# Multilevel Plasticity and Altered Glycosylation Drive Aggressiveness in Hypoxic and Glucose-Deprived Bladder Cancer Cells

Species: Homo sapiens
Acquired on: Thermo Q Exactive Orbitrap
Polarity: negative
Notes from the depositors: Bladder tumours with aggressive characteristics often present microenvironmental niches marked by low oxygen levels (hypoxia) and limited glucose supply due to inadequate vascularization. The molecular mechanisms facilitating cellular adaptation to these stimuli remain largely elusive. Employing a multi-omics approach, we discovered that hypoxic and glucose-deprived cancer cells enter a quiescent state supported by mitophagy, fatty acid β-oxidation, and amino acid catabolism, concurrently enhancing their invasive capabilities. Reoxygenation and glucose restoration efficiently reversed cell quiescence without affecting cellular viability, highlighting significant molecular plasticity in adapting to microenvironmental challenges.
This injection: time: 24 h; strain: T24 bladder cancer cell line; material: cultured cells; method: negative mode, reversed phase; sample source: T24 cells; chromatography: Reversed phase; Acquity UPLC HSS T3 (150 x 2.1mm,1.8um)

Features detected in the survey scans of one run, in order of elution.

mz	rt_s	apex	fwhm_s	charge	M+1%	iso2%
267.899	338	7.5e4	28	-	-	-
190.935	338	7.3e4	58	-	-	-
185.893	338	6.4e4	13	-	-	-
354.892	339	2.0e5	68	-	-	-
414.288	339	1.9e5	7	-	-	-
232.915	339	1.0e5	191	-	-	-
483.808	339	9.2e4	60	-	-	-
216.889	339	7.3e4	58	-	-	-
281.856	339	7.2e4	55	-	-	-
326.853	339	6.8e4	45	-	-	-
176.969	339	6.8e4	9	-	-	-
339.840	341	1.0e5	97	-	-	-
329.846	341	7.8e4	60	-	-	-
378.846	341	7.5e4	58	-	-	-
308.886	341	7.4e4	64	-	-	-
159.066	341	6.9e4	7	-	-	-
245.951	341	6.9e4	11	-	-	-
316.815	341	6.4e4	42	-	-	-
324.880	341	6.0e4	10	-	-	-
314.819	342	1.3e5	51	-	-	-
94.994	342	1.3e5	7	-	-	-
229.181	342	8.4e4	8	-	-	-
408.790	342	8.3e4	13	-	-	-
323.860	342	8.1e4	37	-	-	-
139.006	342	6.3e4	12	-	-	-
187.134	343	5.8e5	8	-	-	-
218.882	343	6.3e4	8	-	-	-
434.870	345	1.7e5	67	-	-	-
113.024	345	1.1e5	358	-	-	-
100.953	345	9.7e4	46	-	-	-
276.898	345	9.6e4	62	-	-	-
405.865	345	8.6e4	62	-	-	-
518.833	345	7.6e4	60	-	-	-
370.839	345	7.4e4	10	-	-	-
534.806	345	7.4e4	22	-	-	-
214.965	345	7.1e4	57	-	-	-
178.923	345	6.6e4	7	-	-	-
191.862	345	6.0e4	5	-	-	-
296.884	345	6.0e4	7	-	-	-
189.870	345	5.9e4	18	-	-	-
184.876	346	2.0e5	300	-	-	-
176.961	346	1.7e5	17	-	-	-
128.959	346	1.1e5	378	-	-	-
456.789	346	1.0e5	63	-	-	-
403.833	346	9.3e4	55	-	-	-
175.018	346	9.1e4	173	-	-	-
174.967	346	8.1e4	25	-	-	-
337.893	346	7.9e4	47	-	-	-
322.892	346	7.8e4	60	-	-	-
396.790	346	7.4e4	57	-	-	-
187.942	346	7.2e4	53	-	-	-
299.836	346	6.5e4	31	-	-	-
146.024	346	6.5e4	13	-	-	-
154.900	346	5.5e4	12	-	-	-
222.874	346	5.3e4	13	-	-	-
159.886	347	2.2e5	104	-	-	-
215.165	347	1.7e5	8	-	-	-
357.827	347	1.0e5	60	-	-	-
213.150	347	1.0e5	41	-	-	-
369.843	347	7.5e4	21	-	-	-
251.166	349	2.4e5	8	-	-	-
225.150	349	9.2e4	7	-	-	-
316.870	349	7.3e4	47	-	-	-
273.067	350	3.2e5	8	-	-	-
289.039	350	2.9e5	8	-	-	-
418.997	350	1.4e5	8	-	-	-
174.948	350	1.2e5	30	-	-	-
296.000	350	1.1e5	7	-	-	-
403.026	350	9.1e4	5	-	-	-
148.942	350	6.4e4	14	-	-	-
150.915	351	7.7e4	78	-	-	-
75.008	351	7.1e4	60	-	-	-
129.019	351	6.5e4	11	-	-	-
183.914	352	1.8e5	299	-	-	-
157.863	352	6.7e4	13	-	-	-
749.581	352	6.4e4	9	-	-	-
384.848	354	7.6e4	45	-	-	-
245.951	354	6.2e4	12	-	-	-
310.932	355	7.7e4	49	-	-	-
305.911	355	7.0e4	12	-	-	-
324.880	355	5.9e4	14	-	-	-
308.770	355	5.7e4	13	-	-	-
257.902	356	5.6e5	286	-	-	-
174.948	356	1.4e5	39	-	-	-
387.860	356	1.1e5	95	-	-	-
171.066	356	8.5e4	92	-	-	-
197.964	356	6.4e4	12	-	-	-
311.859	356	5.8e4	8	-	-	-
241.145	358	3.4e5	12	-	-	-
309.172	358	1.4e5	17	-	-	-
324.865	358	1.3e5	95	-	-	-
201.150	358	9.5e4	18	-	-	-
187.869	358	9.5e4	53	-	-	-
322.918	358	8.0e4	96	-	-	-
313.214	359	2.9e5	7	-	-	-
440.817	359	1.1e5	60	-	-	-
289.796	359	1.1e5	63	-	-	-
214.862	359	9.7e4	45	-	-	-
454.822	359	9.5e4	64	-	-	-
165.040	359	8.3e4	63	-	-	-
177.092	359	7.7e4	7	-	-	-
180.066	359	7.3e4	8	-	-	-
315.805	359	7.3e4	8	-	-	-
362.875	359	5.9e4	21	-	-	-
189.844	359	5.9e4	13	-	-	-
101.924	359	5.8e4	21	-	-	-
455.351	360	1.0e5	7	-	-	-
187.929	360	9.1e4	20	-	-	-
129.091	360	5.5e4	9	-	-	-
464.824	360	5.2e4	14	-	-	-
166.924	362	5.8e5	395	-	-	-
159.979	362	3.6e5	371	-	-	-
428.303	362	3.3e5	7	-	-	-
259.934	362	2.0e5	274	-	-	-
257.177	362	1.9e5	7	-	-	-
199.134	362	1.6e5	11	-	-	-
174.969	362	1.2e5	41	-	-	-
123.008	362	6.1e4	24	-	-	-
173.957	362	5.6e4	12	-	-	-
255.161	363	1.0e5	5	-	-	-
360.841	363	1.0e5	60	-	-	-
216.885	363	8.8e4	45	-	-	-
418.896	363	8.6e4	92	-	-	-
154.900	363	5.3e4	8	-	-	-
305.928	364	2.2e5	67	-	-	-
214.891	364	9.9e4	24	-	-	-
306.860	364	7.2e4	38	-	-	-
144.923	364	5.9e4	24	-	-	-
220.896	366	2.9e5	188	-	-	-
179.903	366	2.9e5	390	-	-	-
150.946	366	1.6e5	103	-	-	-
251.166	366	1.1e5	7	-	-	-
142.868	366	7.3e4	41	-	-	-
194.956	366	6.1e4	11	-	-	-
242.944	367	6.2e5	401	-	-	-
223.101	367	4.8e5	11	-	-	-
101.951	367	2.6e5	365	-	-	-
257.920	367	1.3e5	365	-	-	-
274.892	367	1.1e5	93	-	-	-
248.901	367	7.4e4	59	-	-	-
319.890	368	6.1e5	353	-	-	-
239.129	368	2.4e5	7	-	-	-
176.961	368	2.0e5	25	-	-	-
154.898	368	1.2e5	336	-	-	-
438.858	368	8.8e4	62	-	-	-
215.165	368	8.3e4	13	-	-	-
311.877	368	6.1e4	13	-	-	-
326.905	368	5.7e4	13	-	-	-
289.886	368	5.1e4	9	-	-	-
288.937	370	6.2e5	370	-	-	-
395.245	370	2.5e5	5	-	-	-
309.861	370	1.4e5	99	-	-	-
467.836	370	9.9e4	59	-	-	-
375.817	370	6.9e4	32	-	-	-
438.823	370	5.9e4	28	-	-	-
184.950	370	5.5e4	9	-	-	-
195.874	370	5.2e4	11	-	-	-
292.892	371	1.1e5	96	-	-	-
163.951	371	8.8e4	46	-	-	-
157.863	371	5.7e4	14	-	-	-
178.949	372	3.6e5	378	-	-	-
294.887	372	2.3e5	67	-	-	-
135.912	372	2.2e5	366	-	-	-
174.948	372	1.3e5	39	-	-	-
161.884	372	1.3e5	89	-	-	-
226.971	372	1.2e5	100	-	-	-
290.935	372	9.9e4	63	-	-	-
318.907	372	9.3e4	83	-	-	-
263.877	372	6.7e4	50	-	-	-
216.854	372	6.2e4	24	-	-	-
372.902	374	2.0e5	67	-	-	-
189.870	374	6.7e4	13	-	-	-
161.933	374	6.3e4	17	-	-	-
353.871	374	5.9e4	29	-	-	-
148.942	374	5.7e4	14	-	-	-
97.011	375	1.6e5	462	-	-	-
309.172	375	1.6e5	12	-	-	-
249.870	375	8.5e4	129	-	-	-
256.839	375	6.2e4	15	-	-	-
99.008	375	6.1e4	13	-	-	-
267.161	376	1.0e5	21	-	-	-
352.852	376	6.5e4	17	-	-	-
254.942	376	6.2e4	11	-	-	-
311.859	376	6.1e4	13	-	-	-
200.012	377	6.4e5	13	-	-	-
424.249	377	5.9e5	7	1	22	-
237.887	377	4.5e5	103	-	-	-
202.009	377	2.0e5	12	-	-	-
534.806	377	6.9e4	12	-	-	-
224.166	379	1.3e5	5	-	-	-
154.947	379	1.0e5	336	-	-	-
267.849	379	8.8e4	92	-	-	-
127.881	379	6.2e4	18	-	-	-
172.142	379	5.7e4	16	-	-	-
214.891	380	9.5e4	33	-	-	-
194.082	380	9.1e4	16	-	-	-
174.894	380	8.7e4	161	-	-	-
213.150	380	8.3e4	25	-	-	-
296.884	380	8.0e4	34	-	-	-
372.989	380	7.5e4	67	-	-	-
